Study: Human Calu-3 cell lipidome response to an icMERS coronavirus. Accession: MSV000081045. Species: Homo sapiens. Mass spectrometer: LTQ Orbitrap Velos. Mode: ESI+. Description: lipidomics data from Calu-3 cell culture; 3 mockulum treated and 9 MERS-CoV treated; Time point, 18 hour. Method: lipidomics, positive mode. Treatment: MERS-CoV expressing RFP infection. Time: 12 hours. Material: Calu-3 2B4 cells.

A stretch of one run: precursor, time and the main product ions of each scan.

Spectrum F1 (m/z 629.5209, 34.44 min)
{"msms": {"629.5229": 1000, "517.3980": 349, "431.3373": 183, "475.3995": 76, "543.4622": 73, "461.3350": 28, "487.3994": 26, "363.2746": 16, "614.4998": 15, "557.4774": 11, "500.4081": 9, "556.4691": 8, "364.2823": 7, "444.3445": 7, "388.2817": 7, "555.4621": 6, "452.9772": 6}}

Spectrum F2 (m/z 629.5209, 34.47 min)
{"msms": {"517.4465": 1000, "431.3687": 259, "543.4934": 155, "487.4309": 91, "475.4503": 86, "461.3772": 57, "364.2817": 46, "599.5862": 19, "500.4378": 17, "476.4415": 15, "573.5170": 14, "518.5369": 13, "557.6238": 13, "614.5222": 13, "388.2930": 13, "362.3448": 10}}

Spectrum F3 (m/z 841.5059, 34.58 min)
{"msms": {"656.6871": 1000, "581.6533": 841, "823.7292": 577, "756.5486": 501, "622.1931": 273, "623.5696": 266, "783.7276": 193, "755.6310": 181, "754.6812": 139, "743.6927": 131, "782.5953": 125, "797.6882": 123, "589.4835": 117, "781.6352": 101, "784.6088": 99, "613.3948": 99, "696.4073": 92, "672.1679": 91}}

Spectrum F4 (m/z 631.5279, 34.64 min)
{"msms": {"518.4356": 1000, "519.4233": 833, "432.3670": 281, "517.4347": 211, "476.4291": 169, "544.5059": 162, "433.3384": 139, "545.4800": 136, "431.3801": 115, "488.4221": 79, "477.4128": 72, "489.4577": 64, "475.4261": 57, "462.4344": 54, "365.2971": 43, "364.2770": 34, "501.5141": 33, "558.5231": 30}}

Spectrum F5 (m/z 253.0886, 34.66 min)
{"msms": {"235.1685": 1000, "211.0505": 506, "193.0818": 490, "195.0186": 434, "196.2115": 375, "217.1718": 176, "138.1578": 145, "168.9883": 123, "207.2428": 115, "178.0929": 88, "175.0363": 86, "151.1486": 64, "123.1004": 56, "111.0893": 56, "97.0279": 50, "109.0199": 43, "165.1482": 42, "177.0108": 39}}

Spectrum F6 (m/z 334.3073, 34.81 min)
{"msms": {"316.1574": 1000, "317.0797": 358, "222.2241": 141, "274.2502": 136, "194.1944": 133, "150.1094": 118, "305.7124": 115, "250.2995": 109, "298.3332": 108, "227.2092": 93, "278.2445": 91, "178.1664": 88, "215.1875": 84, "196.1284": 73, "292.1897": 69, "252.1226": 63, "326.2220": 60, "125.0008": 57}}

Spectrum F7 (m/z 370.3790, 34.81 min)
{"msms": {"195.0361": 1000, "352.3572": 123, "116.9680": 104, "329.0071": 87, "310.9967": 72, "268.9494": 55, "353.0438": 53, "95.0852": 28, "128.9534": 26, "192.8972": 25, "159.0146": 24, "109.1009": 21, "97.1008": 18, "118.9834": 18, "111.1164": 16, "161.0303": 16, "295.0019": 14, "323.3318": 14}}

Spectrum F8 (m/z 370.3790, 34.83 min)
{"msms": {"352.3970": 1000, "328.9850": 496, "353.3413": 229, "194.9842": 158, "335.3339": 107, "355.2632": 78, "311.1209": 77, "310.3409": 63, "342.3586": 62, "295.0184": 58, "123.1384": 49, "269.0044": 42, "285.1780": 41, "97.1322": 37, "309.2883": 37, "282.1460": 37, "297.2872": 35, "124.1037": 32}}

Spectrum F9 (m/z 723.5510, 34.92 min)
{"msms": {"629.5229": 1000, "184.0746": 152, "128.9533": 141, "517.3970": 100, "695.7552": 73, "138.9134": 70, "525.2484": 68, "329.8588": 67, "629.2679": 66, "585.1041": 63, "229.9102": 62, "495.5890": 61, "504.1805": 61, "579.3669": 61, "231.0159": 56, "466.6659": 55}}

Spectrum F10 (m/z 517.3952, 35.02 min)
{"msms": {"431.3810": 1000, "487.4398": 363, "364.3108": 212, "461.3830": 211, "499.3855": 86, "363.2863": 74, "390.2720": 59, "362.3134": 57, "459.4590": 31, "388.3629": 30, "430.4216": 30, "444.4199": 29, "500.5017": 16, "432.4614": 13, "435.3739": 12, "457.4364": 12, "443.4682": 12, "445.4673": 11}}

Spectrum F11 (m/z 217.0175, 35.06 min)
{"msms": {"217.0181": 1000, "155.0704": 101, "173.0810": 66, "111.0438": 23, "199.0972": 13, "157.0964": 12, "114.0911": 10, "174.9713": 8, "158.0124": 5}}

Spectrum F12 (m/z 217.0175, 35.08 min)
{"msms": {"157.1113": 1000, "173.1394": 541, "155.0188": 479, "199.1344": 475, "175.1578": 108, "175.9970": 107, "158.0697": 81, "114.1244": 67, "135.0451": 60, "115.0856": 54, "111.0820": 43, "129.1682": 41, "121.1536": 30, "133.0455": 21, "160.0099": 20, "161.0951": 18, "156.0215": 15, "178.1981": 13}}

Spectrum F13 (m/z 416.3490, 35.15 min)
{"msms": {"304.2611": 1000, "416.3493": 863, "128.9534": 73, "113.0963": 23, "261.1840": 21, "277.2131": 20, "297.2817": 16, "206.9776": 13, "264.7395": 12, "185.9894": 11}}

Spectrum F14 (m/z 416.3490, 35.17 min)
{"msms": {"304.2127": 1000, "399.3440": 150, "305.2262": 117, "398.3816": 95, "334.2680": 84, "361.2137": 50, "356.1115": 21, "339.2488": 18, "358.4401": 17, "244.1910": 16, "332.2161": 15, "380.3079": 14, "400.4037": 14, "330.9930": 13, "357.1360": 11, "319.2311": 11, "268.2273": 11, "371.9486": 10}}

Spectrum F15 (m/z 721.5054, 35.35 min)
{"msms": {"184.0735": 1000, "285.1566": 90, "128.9535": 81, "272.0150": 58, "659.7986": 57, "211.0838": 54, "305.7929": 53, "499.7436": 49, "441.8749": 48, "143.8266": 45, "262.9031": 42}}

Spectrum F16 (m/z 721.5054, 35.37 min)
{"msms": {"703.6389": 1000, "663.5015": 346, "704.6509": 346, "503.4822": 313, "184.1040": 256, "637.2050": 252, "660.8650": 248, "606.7522": 178, "532.4720": 155, "285.1469": 151, "691.7881": 138, "636.0171": 136, "665.3612": 127, "677.5366": 126, "623.6620": 112, "686.6351": 111, "353.1830": 105, "661.6645": 105}}

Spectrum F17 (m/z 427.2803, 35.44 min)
{"msms": {"269.1819": 1000, "409.4037": 763, "315.2664": 318, "287.2079": 251, "410.3951": 195, "185.1388": 175, "367.3061": 144, "371.3870": 123, "129.0274": 119, "385.2452": 80, "329.2579": 77, "111.0449": 75, "343.2431": 74, "369.2172": 73, "353.4051": 65, "301.2907": 53, "297.3096": 50, "203.1227": 49}}

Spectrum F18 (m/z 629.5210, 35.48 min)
{"msms": {"629.5216": 1000, "518.4003": 479, "517.3973": 271, "432.3398": 196, "431.3368": 194, "544.4648": 126, "475.3989": 124, "476.4020": 109, "543.4619": 59, "454.9754": 39, "488.4037": 34, "615.5008": 33, "363.2747": 27, "462.3394": 25, "461.3338": 20, "487.4013": 19, "453.9762": 18, "364.2816": 18}}

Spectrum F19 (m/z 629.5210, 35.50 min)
{"msms": {"518.4202": 1000, "517.3953": 404, "432.3593": 227, "544.4726": 197, "431.3312": 162, "519.3806": 90, "476.4418": 88, "488.4100": 80, "475.4978": 70, "487.5379": 51, "462.4235": 50, "543.4830": 48, "613.5005": 43, "612.4871": 40, "365.3071": 37, "501.3419": 33, "364.2967": 32, "600.6031": 25}}

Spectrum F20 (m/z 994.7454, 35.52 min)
{"msms": {"646.5463": 1000, "629.6401": 897, "647.5651": 803, "628.5031": 794, "296.2593": 676, "277.2173": 608, "278.2389": 559, "295.1901": 556, "627.5292": 551, "536.4116": 504, "517.5055": 374, "516.5425": 370, "533.5639": 334, "518.4951": 328, "352.3416": 325, "977.0070": 292, "645.6271": 280, "923.7880": 277}}

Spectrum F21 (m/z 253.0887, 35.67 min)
{"msms": {"235.1550": 1000, "192.9852": 588, "195.0442": 585, "211.0168": 579, "196.1658": 249, "236.1564": 233, "217.2309": 196, "138.1063": 132, "207.2135": 90, "123.1546": 83, "111.1460": 76, "179.1946": 72, "169.0572": 68, "176.9362": 67, "151.0545": 63, "175.0650": 63, "109.0708": 61, "137.1269": 59}}

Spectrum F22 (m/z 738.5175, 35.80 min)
{"msms": {"184.0734": 1000, "185.0770": 252, "186.0779": 109, "738.5204": 27, "125.0000": 21}}

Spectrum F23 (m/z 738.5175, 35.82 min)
{"msms": {"183.9982": 1000, "185.0156": 302, "720.6762": 134, "185.9744": 110, "653.0491": 53, "718.3438": 52, "721.7689": 52, "678.5013": 52, "597.6568": 52, "482.4041": 43, "654.2469": 39, "498.4724": 34, "479.3671": 33, "680.4844": 27, "378.2798": 26, "364.3836": 25, "679.5004": 25, "614.6625": 23}}

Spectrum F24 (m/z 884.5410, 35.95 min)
{"msms": {"797.6124": 1000, "866.6364": 277, "799.5217": 237, "825.5481": 231, "798.5519": 194, "783.6293": 176, "839.6367": 150, "602.2803": 147, "648.4678": 145, "827.5742": 124, "572.3767": 122, "824.7499": 116, "601.5927": 111, "836.4742": 111, "768.1655": 105, "856.7181": 101, "800.3283": 100, "842.3705": 98}}

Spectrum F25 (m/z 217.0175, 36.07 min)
{"msms": {"157.0945": 1000, "199.1125": 570, "155.0163": 551, "173.1205": 513, "175.9154": 152, "175.0242": 119, "189.0427": 89, "161.0655": 74, "111.0249": 71, "200.0618": 61, "114.0828": 54, "121.0668": 35, "135.0245": 33, "114.9468": 30, "159.0704": 27, "140.0077": 26, "132.9763": 25, "129.0463": 24}}

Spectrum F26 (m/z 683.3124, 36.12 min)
{"msms": {"666.3035": 1000, "664.7275": 57, "489.3180": 45, "625.6191": 40, "599.2922": 32, "429.1906": 30, "623.6208": 30, "309.3670": 27, "609.4794": 24, "624.5486": 23, "652.7569": 22, "543.3244": 21, "607.5320": 16, "365.4365": 16, "364.4205": 16, "547.7141": 16, "355.2489": 15, "626.3624": 15}}

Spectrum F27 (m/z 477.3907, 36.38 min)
{"msms": {"459.4308": 1000, "460.2998": 404, "417.0767": 152, "419.3962": 144, "458.6565": 137, "392.1888": 122, "441.4075": 97, "393.1971": 87, "433.5292": 77, "193.1339": 68, "421.2386": 56, "418.1062": 55, "221.1587": 53, "122.9737": 50, "403.2916": 50, "305.3039": 49, "405.4120": 48, "389.4398": 47}}

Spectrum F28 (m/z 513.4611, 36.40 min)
{"msms": {"458.3011": 1000, "495.5001": 803, "455.1615": 374, "496.4736": 365, "402.3546": 195, "453.0363": 138, "428.3318": 135, "471.4408": 111, "401.2108": 91, "413.3051": 84, "397.0905": 79, "477.4174": 79, "393.4648": 78, "441.3262": 76, "457.3958": 73, "502.2992": 73, "469.5710": 71, "494.4183": 70}}

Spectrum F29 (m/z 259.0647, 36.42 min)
{"msms": {"215.0829": 1000, "241.1680": 966, "217.1420": 826, "156.8853": 667, "216.1367": 556, "242.2442": 520, "231.1270": 486, "199.1427": 452, "185.1054": 412, "229.1063": 402, "223.2508": 314, "203.1082": 305, "176.8282": 259, "175.2260": 245, "159.1352": 240, "160.9516": 218, "140.9635": 178, "227.2285": 175}}

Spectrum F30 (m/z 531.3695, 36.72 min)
{"msms": {"513.4877": 1000, "471.3713": 421, "488.4534": 257, "473.3092": 213, "514.3884": 131, "495.4665": 128, "486.7584": 97, "512.5994": 90, "501.5211": 84, "455.3744": 72, "485.4196": 72, "487.4943": 71, "475.4937": 70, "217.0844": 63, "447.1833": 59, "439.3470": 59, "458.5596": 54, "345.3443": 48}}

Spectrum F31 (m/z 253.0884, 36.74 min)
{"msms": {"235.1682": 1000, "211.0816": 677, "193.0139": 523, "195.0040": 469, "217.1906": 332, "196.2269": 206, "236.1594": 161, "138.1255": 100, "207.0782": 90, "139.1658": 84, "210.1977": 84, "169.0118": 81, "179.0820": 75, "197.1347": 73, "151.0959": 71, "225.1960": 65, "123.0525": 55, "175.1175": 53}}

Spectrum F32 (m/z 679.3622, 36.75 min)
{"msms": {"262.2528": 1000, "184.0732": 560, "250.2533": 100, "133.0860": 94, "280.2629": 82, "128.9534": 72, "531.4183": 52, "610.4206": 48, "130.8456": 47, "388.2725": 47, "207.8698": 45, "226.7961": 42, "113.8494": 41, "117.0420": 39, "509.1767": 38, "404.3274": 38}}

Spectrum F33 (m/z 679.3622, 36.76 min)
{"msms": {"661.5399": 1000, "662.5532": 605, "619.6614": 480, "184.1398": 418, "635.7557": 270, "621.5656": 236, "594.2546": 211, "591.6392": 159, "660.6467": 144, "495.4834": 136, "603.6772": 125, "563.5309": 105, "618.6603": 101, "648.8976": 100, "359.3065": 95, "580.5851": 92, "616.3918": 88, "663.7275": 76}}

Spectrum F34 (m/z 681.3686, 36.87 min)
{"msms": {"621.4822": 1000, "622.4402": 747, "262.2572": 411, "663.6412": 285, "662.6742": 267, "184.0605": 197, "501.6889": 144, "617.8054": 84, "664.5720": 84, "519.5245": 83, "645.2987": 78, "518.6089": 73, "583.6620": 70, "437.2952": 69, "625.4344": 69, "672.2615": 69, "649.5825": 55, "599.3771": 54}}

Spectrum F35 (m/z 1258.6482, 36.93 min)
{"msms": {"1243.7068": 1000, "1241.2985": 601, "932.9388": 507, "887.6800": 446, "1214.5679": 433, "1224.9119": 412, "739.7513": 364, "1236.7408": 354, "1141.1975": 303, "1142.7808": 294, "1097.2466": 270, "1156.8680": 260, "1187.5353": 252, "347.4050": 252, "1185.1221": 239, "1138.5092": 231, "1174.0649": 226, "1232.8704": 223}}

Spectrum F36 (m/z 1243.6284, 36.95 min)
{"msms": {"622.4089": 1000, "621.3860": 635, "623.3854": 501, "1158.5131": 45, "623.9927": 43, "509.3350": 34, "510.3505": 26, "453.5132": 17, "1199.2153": 15, "566.5453": 15, "567.5375": 13, "672.4177": 11, "434.2218": 11}}

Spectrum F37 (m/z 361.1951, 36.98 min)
{"msms": {"249.0676": 1000, "305.1301": 922, "361.1927": 286}}

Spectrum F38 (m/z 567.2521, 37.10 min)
{"msms": {"511.2393": 1000, "510.2717": 436, "337.1920": 75, "336.2002": 70, "455.1506": 53, "509.2692": 52, "335.1750": 49, "272.1614": 47, "454.1745": 43, "271.1867": 38, "280.0949": 37, "273.1926": 35, "378.1053": 29, "377.2562": 28, "281.1176": 26, "279.1190": 25, "215.0805": 25, "242.1566": 20}}

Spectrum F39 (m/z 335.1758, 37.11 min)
{"msms": {"279.0399": 1000, "243.1144": 411, "271.1453": 310, "223.0781": 229, "277.1109": 129, "215.0393": 83, "281.0846": 58, "213.2319": 57, "204.9385": 46, "317.3559": 45, "193.0089": 39, "283.1287": 33, "255.1227": 28, "305.2030": 25, "231.2059": 24, "249.1446": 24, "253.1354": 22, "295.1772": 17}}

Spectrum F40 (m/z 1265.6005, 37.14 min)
{"msms": {"644.2958": 1000, "643.2922": 646, "645.2985": 613, "306.7990": 26, "213.0719": 25, "116.8440": 23, "460.3470": 22, "925.7392": 22, "691.5674": 22, "131.9512": 21, "534.2828": 21, "466.4750": 21, "912.3717": 20, "982.4139": 20, "100.9003": 18}}

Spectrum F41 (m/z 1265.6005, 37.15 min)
{"msms": {"644.3496": 1000, "645.3114": 579, "643.3774": 572}}

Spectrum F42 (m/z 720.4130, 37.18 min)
{"msms": {"621.3447": 1000, "183.9812": 68, "364.3227": 43, "702.4269": 41, "622.1693": 32, "605.6252": 26, "660.5366": 20, "357.4042": 16, "659.3817": 14, "676.8237": 14, "362.3542": 12, "703.5809": 12, "579.6269": 11}}

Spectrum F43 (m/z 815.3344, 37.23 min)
{"msms": {"184.0734": 1000, "195.0363": 657, "116.9680": 354, "185.0773": 70, "226.1581": 57, "420.3107": 56, "588.0640": 49, "233.0309": 49, "161.8094": 48, "548.4916": 47, "362.7072": 46, "182.0630": 45, "256.7744": 44, "391.3868": 44, "384.1219": 42, "255.2041": 42, "246.0885": 41, "739.4329": 41}}

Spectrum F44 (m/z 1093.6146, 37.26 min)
{"msms": {"473.3419": 1000, "621.3348": 359, "361.1685": 353, "417.2148": 307, "305.0465": 117, "249.0550": 64, "472.7197": 52, "1021.3881": 13, "1075.8555": 12}}

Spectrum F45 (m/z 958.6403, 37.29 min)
{"msms": {"509.1855": 1000, "621.3104": 964, "453.1221": 304, "279.1143": 267, "335.1774": 185, "223.0519": 181, "565.2479": 180, "271.2061": 177, "215.1429": 108, "433.1551": 91, "338.3417": 49, "243.1728": 33, "213.1619": 33, "241.0634": 25, "297.1220": 22, "377.0951": 22, "397.0591": 21, "193.0413": 17}}

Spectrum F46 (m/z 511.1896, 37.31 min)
{"msms": {"511.1913": 1000, "454.1261": 568, "223.0520": 370, "224.0554": 322, "455.1289": 314, "280.1178": 151, "279.1146": 104, "453.1226": 98, "225.0574": 75, "398.0636": 62, "298.1289": 55, "281.1198": 47, "241.0627": 36, "297.1248": 34, "242.0663": 30, "399.0666": 28, "397.0614": 26, "299.1309": 15}}

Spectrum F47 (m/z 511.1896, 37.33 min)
{"msms": {"454.1834": 1000, "455.1127": 365, "453.2843": 213, "223.0250": 121, "224.0302": 103, "280.1240": 82, "279.1096": 55, "398.0958": 51, "397.1027": 21, "399.1258": 18, "225.0206": 17, "281.0992": 17, "298.1457": 13, "241.0565": 12, "297.1379": 10}}

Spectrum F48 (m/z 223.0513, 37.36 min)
{"msms": {"205.0312": 1000, "159.0079": 428, "183.0019": 131, "143.0935": 122, "207.0718": 107, "141.0076": 101, "195.0788": 66, "157.0829": 60, "223.0549": 48, "165.0971": 44, "177.1310": 34, "149.1091": 34, "179.0579": 30, "182.0181": 27, "99.0590": 27, "181.2351": 22, "187.0249": 21, "123.0878": 19}}

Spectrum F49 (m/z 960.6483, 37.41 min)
{"msms": {"622.4355": 1000, "623.3907": 863, "621.4589": 372, "566.3489": 23, "565.2876": 14, "567.3204": 14, "340.3822": 13, "510.2966": 11}}

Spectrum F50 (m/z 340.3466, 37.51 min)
{"msms": {"323.3838": 1000, "305.3524": 522, "322.3917": 180, "304.3723": 105, "303.3380": 43, "242.2074": 29, "284.3573": 28, "256.2626": 26, "164.1197": 24, "199.2290": 21, "136.1077": 21, "178.2084": 19, "97.1152": 19, "111.0914": 19, "185.1728": 17, "150.1879": 16, "269.3225": 16, "171.1841": 16}}

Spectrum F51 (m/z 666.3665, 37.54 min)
{"msms": {"621.3098": 1000, "509.1848": 526, "433.1540": 310, "453.1224": 265, "223.0519": 208, "279.1143": 208, "271.2059": 108, "335.1769": 78, "215.1433": 71, "565.2479": 54, "377.0915": 53, "397.0599": 41, "147.1169": 40, "244.9978": 30, "297.1249": 29, "241.0625": 24, "321.0289": 23, "213.1641": 21}}

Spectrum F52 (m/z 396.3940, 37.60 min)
{"msms": {"223.0519": 1000, "241.0627": 254, "159.0805": 121, "205.0415": 67, "175.0154": 54, "284.3299": 38, "239.0468": 35, "143.0857": 33, "195.0569": 27, "141.0703": 27, "147.0207": 24, "303.0179": 23, "128.9532": 22, "378.3695": 18, "211.0513": 17, "183.0207": 16, "187.0296": 15, "113.0595": 13}}

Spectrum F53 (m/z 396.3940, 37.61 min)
{"msms": {"222.9851": 1000, "378.3307": 569, "241.0188": 179, "284.2960": 177, "379.3117": 152, "368.2607": 118, "350.3227": 67, "361.3728": 47, "312.0978": 38, "239.0694": 37, "387.7995": 34, "137.0800": 34, "280.1770": 31, "337.3851": 30, "319.2892": 30, "365.4279": 28, "282.1665": 28, "352.3064": 28}}

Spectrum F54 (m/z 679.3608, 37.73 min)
{"msms": {"662.4215": 1000, "661.6347": 452, "621.5140": 259, "660.7095": 252, "637.0636": 190, "501.2332": 179, "593.7222": 178, "643.3792": 174, "184.0180": 157, "670.0574": 157, "510.1241": 143, "603.3788": 133, "563.6565": 132, "504.5219": 125, "521.6173": 121, "594.5400": 117, "477.5725": 117, "619.5339": 116}}

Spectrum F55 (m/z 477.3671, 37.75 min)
{"msms": {"459.4525": 1000, "460.4544": 286, "417.4166": 272, "419.4687": 182, "421.4116": 96, "418.5016": 91, "435.3654": 83, "349.4018": 70, "363.4247": 63, "458.5151": 62, "361.3773": 54, "123.1376": 52, "431.4806": 52, "415.3946": 50, "416.7396": 48, "181.1115": 47, "269.1937": 47, "391.9602": 40}}

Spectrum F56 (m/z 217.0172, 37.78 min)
{"msms": {"217.0181": 1000, "155.0705": 267, "173.0809": 136, "111.0439": 73, "114.0913": 25, "157.0965": 21, "199.0969": 21, "101.0593": 16, "161.0965": 14, "174.9701": 11, "161.1329": 9, "194.9445": 8, "208.7740": 7, "137.0600": 7, "116.0152": 6}}

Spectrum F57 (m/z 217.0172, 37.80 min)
{"msms": {"157.0357": 1000, "199.0574": 661, "173.0656": 583, "155.0728": 558, "111.1297": 206, "157.8949": 145, "200.0031": 113, "73.1063": 89, "177.0831": 77, "159.1946": 77, "161.1823": 68, "188.1655": 42, "129.0074": 33, "146.9650": 33, "189.1302": 27, "88.0732": 19, "141.1264": 14, "133.0660": 11}}

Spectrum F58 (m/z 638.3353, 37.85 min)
{"msms": {"582.3366": 1000, "621.4350": 303, "581.3037": 147, "620.7057": 75, "526.2937": 43, "578.5271": 20, "514.6617": 18, "563.5675": 15, "629.5739": 14, "350.9967": 14, "553.3248": 12, "311.3450": 10}}

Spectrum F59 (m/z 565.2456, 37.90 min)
{"msms": {"509.2300": 1000, "335.1267": 135, "547.5549": 100, "271.1557": 92, "279.1422": 67, "453.1835": 55, "215.0708": 47, "546.5215": 36, "371.0502": 34, "241.1539": 33, "548.3909": 26, "505.4243": 16, "243.1600": 15, "510.1676": 13, "213.2108": 10}}

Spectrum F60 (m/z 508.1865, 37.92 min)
{"msms": {"459.1127": 1000, "237.0257": 386, "314.3382": 302, "491.4259": 40, "311.0856": 37, "490.4284": 28, "453.1105": 23, "489.4410": 22}}
